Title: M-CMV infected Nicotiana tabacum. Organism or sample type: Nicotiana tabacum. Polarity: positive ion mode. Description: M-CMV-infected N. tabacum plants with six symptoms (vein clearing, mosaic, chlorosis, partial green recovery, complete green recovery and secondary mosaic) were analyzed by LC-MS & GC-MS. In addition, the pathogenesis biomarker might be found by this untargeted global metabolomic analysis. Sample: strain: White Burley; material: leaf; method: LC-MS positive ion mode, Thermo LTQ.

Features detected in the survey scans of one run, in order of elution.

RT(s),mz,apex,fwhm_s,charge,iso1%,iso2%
142,310.1,2.6e4,3,-,-,-
142,176.1,6.5e4,2,-,-,-
142,323.3,3.9e4,2,-,-,-
142,240.1,3.0e4,2,-,-,-
143,526.3,4.3e4,3,1,27,12
143,281.2,3.2e4,3,-,-,-
144,231.2,1.0e5,2,1,21,-
144,450.2,3.0e4,2,-,-,-
144,407.5,2.3e4,5,-,-,-
144,152.0,1.0e5,2,-,-,-
144,190.1,8.4e4,2,1,19,-
144,294.2,2.3e4,4,-,-,-
145,482.4,3.6e4,2,-,-,-
145,174.1,1.1e5,2,1,16,-
145,265.2,3.5e4,2,-,-,-
145,221.1,3.1e4,2,-,-,-
146,340.2,3.7e4,3,-,-,-
146,441.9,3.3e4,2,-,-,-
146,260.2,2.5e4,3,-,-,-
146,509.3,7.1e4,2,1,44,16
146,505.1,3.7e4,2,1,34,-
146,487.0,3.5e4,1,1,31,-
146,726.6,2.9e4,5,-,-,-
147,730.4,4.1e4,4,1,27,19
147,503.4,3.9e4,4,-,-,-
147,218.2,1.2e5,2,-,-,-
147,773.5,2.5e4,4,-,-,-
147,375.1,2.2e4,6,-,-,-
148,482.4,2.7e4,2,-,-,-
148,759.3,2.6e4,1,1,42,-
148,219.2,1.0e5,2,-,-,-
148,182.2,6.6e4,2,-,-,-
148,453.8,6.0e4,1,1,28,27
148,732.1,5.7e4,1,1,45,-
148,236.2,5.2e4,5,-,-,-
148,439.1,4.2e4,2,1,46,-
148,648.8,2.7e4,2,1,67,-
148,548.6,2.3e4,2,1,43,-
148,415.0,2.3e4,2,-,-,-
149,564.5,4.3e4,4,-,-,-
149,547.8,3.1e4,2,-,-,-
149,457.2,2.4e4,3,-,-,-
149,568.5,7.1e4,2,1,38,14
149,526.4,2.2e4,2,1,32,-
150,192.1,6.6e4,2,-,-,-
150,272.2,2.4e4,4,-,-,-
150,308.3,2.3e4,4,-,-,-
150,583.7,2.2e4,9,-,-,-
150,262.2,4.1e4,2,-,-,-
150,389.4,3.3e4,4,-,-,-
150,416.3,2.1e4,3,-,-,-
151,346.1,7.4e4,2,1,23,-
151,466.3,5.0e4,2,1,27,-
151,480.0,2.3e4,3,-,-,-
151,330.4,2.1e4,4,-,-,-
151,496.4,4.5e4,2,1,28,18
151,315.1,3.2e4,2,-,-,-
151,345.5,2.2e4,3,-,-,-
152,227.2,1.1e5,2,-,-,-
152,145.8,6.8e4,2,-,-,-
152,276.0,3.8e4,2,1,26,-
152,145.0,2.9e4,9,-,-,-
152,92.0,2.5e4,40,-,-,-
152,392.9,2.1e4,2,-,-,-
152,201.0,4.2e4,5,-,-,-
152,94.1,2.8e4,30,-,-,-
152,370.2,2.7e4,3,-,-,-
152,283.2,2.2e4,3,-,-,-
152,356.2,2.1e4,2,-,-,-
152,309.3,4.9e4,2,-,-,-
152,484.5,3.8e4,3,1,46,-
152,257.4,3.7e4,2,-,-,-
152,310.2,2.4e4,4,-,-,-
153,413.2,4.9e4,2,-,-,-
153,314.2,4.3e4,2,-,-,-
153,534.2,2.7e4,3,-,-,-
153,403.2,2.3e4,3,-,-,-
154,464.2,5.9e4,2,1,30,-
154,354.2,4.1e4,2,-,-,-
154,193.2,3.5e4,2,-,-,-
154,654.7,2.4e4,3,-,-,-
154,584.2,2.4e4,4,-,-,-
154,473.7,2.4e4,2,-,-,-
154,252.2,9.1e4,2,1,26,-
154,174.1,8.6e4,2,-,-,-
154,272.3,4.2e4,2,-,-,-
154,312.3,2.2e4,7,-,-,-
154,433.4,4.3e4,2,-,-,-
154,227.1,2.6e4,2,-,-,-
155,105.2,5.0e4,7,-,-,-
155,524.5,4.8e4,2,1,40,16
155,235.2,2.1e4,21,-,-,-
155,564.5,5.0e4,2,1,31,18
155,388.1,4.0e4,2,-,-,-
155,637.7,2.9e4,2,1,26,-
155,384.3,2.4e4,7,-,-,-
156,568.4,6.6e4,2,1,31,-
156,234.2,4.7e4,11,-,-,-
156,214.2,4.0e4,3,-,-,-
156,160.1,2.3e4,4,-,-,-
